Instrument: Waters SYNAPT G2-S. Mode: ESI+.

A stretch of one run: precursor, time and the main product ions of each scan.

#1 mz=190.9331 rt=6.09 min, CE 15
98.932 -> 36;
101.936 -> 33;
107.048 -> 55;
109.902 -> 26;
131.907 -> 24;
135.043 -> 44;
138.941 -> 44;
149.061 -> 23;
149.154 -> 37;
150.913 -> 22;
150.948 -> 100;
152.059 -> 71;
160.022 -> 41;
164.055 -> 21

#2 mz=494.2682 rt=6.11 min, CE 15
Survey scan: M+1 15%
494.269 -> 100

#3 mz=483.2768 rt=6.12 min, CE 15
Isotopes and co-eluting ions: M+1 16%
89.060 -> 70;
133.086 -> 100;
177.110 -> 69;
199.092 -> 56;
207.131 -> 60;
261.127 -> 63;
282.988 -> 65;
304.143 -> 50;
332.178 -> 63;
375.188 -> 56;
375.195 -> 49;
377.052 -> 50;
410.085 -> 59;
429.232 -> 64

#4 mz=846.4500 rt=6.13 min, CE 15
184.075 -> 39;
245.175 -> 27;
324.114 -> 23;
341.306 -> 30;
349.245 -> 27;
657.868 -> 23;
792.085 -> 40;
807.577 -> 48;
816.105 -> 30;
837.983 -> 32;
840.774 -> 40;
841.110 -> 100;
841.774 -> 23;
846.456 -> 36

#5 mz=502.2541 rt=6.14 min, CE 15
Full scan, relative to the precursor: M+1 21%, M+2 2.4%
119.084 -> 20;
163.987 -> 21;
197.037 -> 17;
213.953 -> 21;
230.097 -> 22;
370.168 -> 17;
370.825 -> 22;
383.721 -> 19;
393.211 -> 18;
431.067 -> 21;
436.714 -> 22;
451.244 -> 17;
473.254 -> 28;
502.253 -> 100

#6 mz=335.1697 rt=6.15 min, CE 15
105.070 -> 57;
134.904 -> 61;
147.995 -> 56;
171.078 -> 46;
171.863 -> 100;
189.056 -> 85;
192.093 -> 49;
204.830 -> 44;
206.846 -> 52;
208.891 -> 51;
232.856 -> 52;
236.825 -> 64;
253.826 -> 49;
255.064 -> 67

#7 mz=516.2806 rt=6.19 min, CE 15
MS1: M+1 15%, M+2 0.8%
515.774 -> 1;
516.281 -> 100

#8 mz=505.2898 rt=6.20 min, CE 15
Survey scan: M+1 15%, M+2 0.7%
201.949 -> 68;
223.006 -> 39;
255.129 -> 39;
276.934 -> 64;
280.698 -> 70;
330.811 -> 39;
332.238 -> 44;
378.176 -> 48;
406.793 -> 61;
414.268 -> 100;
446.744 -> 41;
451.679 -> 55;
465.068 -> 49;
494.249 -> 43

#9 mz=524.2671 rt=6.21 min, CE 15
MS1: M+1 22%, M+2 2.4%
77.104 -> 16;
89.060 -> 23;
145.099 -> 16;
180.012 -> 18;
187.152 -> 26;
199.097 -> 30;
243.116 -> 16;
281.142 -> 15;
341.305 -> 41;
342.317 -> 27;
364.110 -> 17;
423.697 -> 19;
494.263 -> 28;
524.272 -> 100

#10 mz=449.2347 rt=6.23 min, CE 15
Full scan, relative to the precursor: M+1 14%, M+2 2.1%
81.071 -> 3;
119.086 -> 3;
124.119 -> 3;
133.080 -> 3;
135.119 -> 2;
145.104 -> 5;
198.010 -> 2;
313.271 -> 3;
314.167 -> 5;
319.830 -> 2;
367.256 -> 3;
413.428 -> 3;
432.389 -> 4;
449.236 -> 100

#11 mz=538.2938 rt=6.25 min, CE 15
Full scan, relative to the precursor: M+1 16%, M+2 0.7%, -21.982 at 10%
54.074 -> 1;
66.962 -> 1;
69.073 -> 1;
71.002 -> 1;
76.943 -> 1;
153.828 -> 1;
230.226 -> 1;
359.231 -> 1;
471.759 -> 1;
538.294 -> 100

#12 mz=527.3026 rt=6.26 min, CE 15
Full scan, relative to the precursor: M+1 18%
86.098 -> 55;
127.068 -> 44;
130.066 -> 41;
248.133 -> 76;
249.965 -> 43;
261.039 -> 44;
327.948 -> 46;
341.304 -> 73;
364.171 -> 100;
408.130 -> 72;
446.714 -> 82;
475.544 -> 74;
481.919 -> 46;
484.800 -> 49

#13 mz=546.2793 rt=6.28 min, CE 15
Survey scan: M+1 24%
133.086 -> 100;
177.113 -> 47;
193.158 -> 68;
242.149 -> 25;
301.032 -> 31;
307.062 -> 24;
354.020 -> 35;
441.240 -> 29;
448.179 -> 26;
501.370 -> 37;
511.891 -> 82;
515.259 -> 26;
516.281 -> 41;
546.285 -> 80

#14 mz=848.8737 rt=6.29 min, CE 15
84.081 -> 56;
86.097 -> 56;
120.081 -> 71;
136.076 -> 48;
739.947 -> 52;
754.471 -> 49;
781.927 -> 46;
804.723 -> 53;
807.516 -> 100;
829.659 -> 79;
832.371 -> 64;
844.047 -> 86;
845.106 -> 63;
845.530 -> 59

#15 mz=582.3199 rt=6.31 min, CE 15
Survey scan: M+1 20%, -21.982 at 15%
53.937 -> 1;
74.916 -> 1;
115.065 -> 1;
582.320 -> 100

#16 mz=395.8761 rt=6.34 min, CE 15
108.093 -> 83;
136.930 -> 48;
142.126 -> 48;
153.125 -> 42;
156.869 -> 46;
161.044 -> 73;
180.955 -> 100;
195.121 -> 58;
199.041 -> 49;
199.093 -> 63;
213.002 -> 44;
257.026 -> 44;
297.126 -> 42;
304.246 -> 51

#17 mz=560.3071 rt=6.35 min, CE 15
181.178 -> 12;
233.099 -> 11;
273.905 -> 17;
311.141 -> 12;
318.953 -> 12;
333.058 -> 11;
428.998 -> 14;
453.244 -> 13;
458.141 -> 15;
463.215 -> 13;
515.774 -> 14;
529.244 -> 11;
538.617 -> 13;
560.308 -> 100

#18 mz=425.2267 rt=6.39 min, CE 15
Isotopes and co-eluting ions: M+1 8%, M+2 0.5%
60.965 -> 99;
65.972 -> 83;
68.002 -> 70;
73.895 -> 54;
81.991 -> 40;
82.032 -> 40;
84.933 -> 73;
89.024 -> 38;
93.923 -> 100;
119.906 -> 47;
125.153 -> 65;
131.839 -> 79;
258.265 -> 47;
425.223 -> 45

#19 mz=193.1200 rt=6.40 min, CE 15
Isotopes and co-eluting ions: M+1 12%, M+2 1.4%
72.936 -> 100;
79.055 -> 52;
110.113 -> 41;
152.078 -> 35;
152.911 -> 35;
154.077 -> 52;
155.005 -> 37;
158.071 -> 35;
165.071 -> 67;
167.879 -> 67;
178.077 -> 87;
184.097 -> 44;
185.845 -> 57;
187.124 -> 59

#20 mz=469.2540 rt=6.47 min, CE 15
85.085 -> 9;
97.028 -> 11;
140.112 -> 8;
147.982 -> 9;
157.087 -> 9;
203.140 -> 15;
211.117 -> 9;
239.178 -> 10;
326.125 -> 15;
335.198 -> 8;
375.230 -> 8;
454.327 -> 8;
463.248 -> 10;
469.253 -> 100

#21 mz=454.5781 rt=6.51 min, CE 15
91.056 -> 25;
119.089 -> 14;
206.003 -> 15;
238.183 -> 16;
254.188 -> 15;
278.008 -> 15;
360.446 -> 17;
395.148 -> 19;
413.265 -> 21;
438.298 -> 100;
438.308 -> 35;
439.300 -> 45;
440.303 -> 27;
440.314 -> 20

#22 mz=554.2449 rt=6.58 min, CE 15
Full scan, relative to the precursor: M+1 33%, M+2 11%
382.209 -> 2;
385.683 -> 3;
488.214 -> 11;
500.212 -> 23;
501.212 -> 4;
501.222 -> 3;
518.223 -> 61;
519.227 -> 12;
520.217 -> 3;
520.231 -> 5;
527.722 -> 2;
536.233 -> 33;
537.237 -> 12;
554.244 -> 100

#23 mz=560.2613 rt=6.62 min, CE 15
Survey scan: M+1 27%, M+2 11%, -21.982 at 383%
500.218 -> 1;
518.222 -> 4;
519.219 -> 1;
519.230 -> 2;
520.218 -> 1;
527.700 -> 1;
534.198 -> 1;
536.238 -> 1;
542.253 -> 2;
554.223 -> 1;
560.262 -> 100

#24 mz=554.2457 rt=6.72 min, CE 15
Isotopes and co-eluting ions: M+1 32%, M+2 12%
456.040 -> 2;
471.244 -> 4;
488.213 -> 3;
500.212 -> 18;
516.214 -> 6;
517.208 -> 3;
518.223 -> 32;
519.218 -> 3;
519.229 -> 8;
520.208 -> 3;
520.237 -> 5;
536.235 -> 29;
537.238 -> 14;
554.245 -> 100

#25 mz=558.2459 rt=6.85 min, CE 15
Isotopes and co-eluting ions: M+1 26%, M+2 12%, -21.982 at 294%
185.078 -> 1;
225.142 -> 1;
258.098 -> 1;
362.135 -> 1;
390.150 -> 1;
459.169 -> 1;
464.285 -> 1;
471.248 -> 3;
516.211 -> 2;
518.225 -> 1;
541.233 -> 2;
542.247 -> 1;
545.225 -> 1;
558.245 -> 100

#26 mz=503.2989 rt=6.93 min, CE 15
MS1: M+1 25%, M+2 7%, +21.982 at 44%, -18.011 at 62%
129.073 -> 41;
135.081 -> 61;
152.060 -> 50;
189.849 -> 45;
309.188 -> 41;
329.170 -> 100;
383.336 -> 45;
409.062 -> 45;
452.290 -> 44;
468.126 -> 71;
480.163 -> 63;
485.292 -> 73;
486.276 -> 45;
489.164 -> 45

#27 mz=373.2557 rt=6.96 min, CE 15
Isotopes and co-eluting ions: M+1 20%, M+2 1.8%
81.069 -> 1;
93.071 -> 1;
105.068 -> 1;
131.086 -> 1;
161.132 -> 1;
164.041 -> 1;
179.080 -> 1;
187.146 -> 1;
218.109 -> 1;
268.798 -> 1;
271.149 -> 1;
355.263 -> 2;
357.899 -> 1;
373.256 -> 100

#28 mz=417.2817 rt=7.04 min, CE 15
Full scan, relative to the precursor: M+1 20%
134.173 -> 1;
399.271 -> 1;
417.282 -> 100

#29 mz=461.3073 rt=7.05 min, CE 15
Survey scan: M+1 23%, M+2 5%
105.070 -> 1;
107.085 -> 1;
126.022 -> 1;
131.087 -> 1;
144.092 -> 1;
145.101 -> 1;
147.118 -> 2;
157.102 -> 2;
175.112 -> 1;
185.135 -> 1;
199.149 -> 1;
201.165 -> 1;
443.296 -> 1;
461.306 -> 100

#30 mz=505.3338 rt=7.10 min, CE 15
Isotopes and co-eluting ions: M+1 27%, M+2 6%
505.263 -> 4;
505.333 -> 100
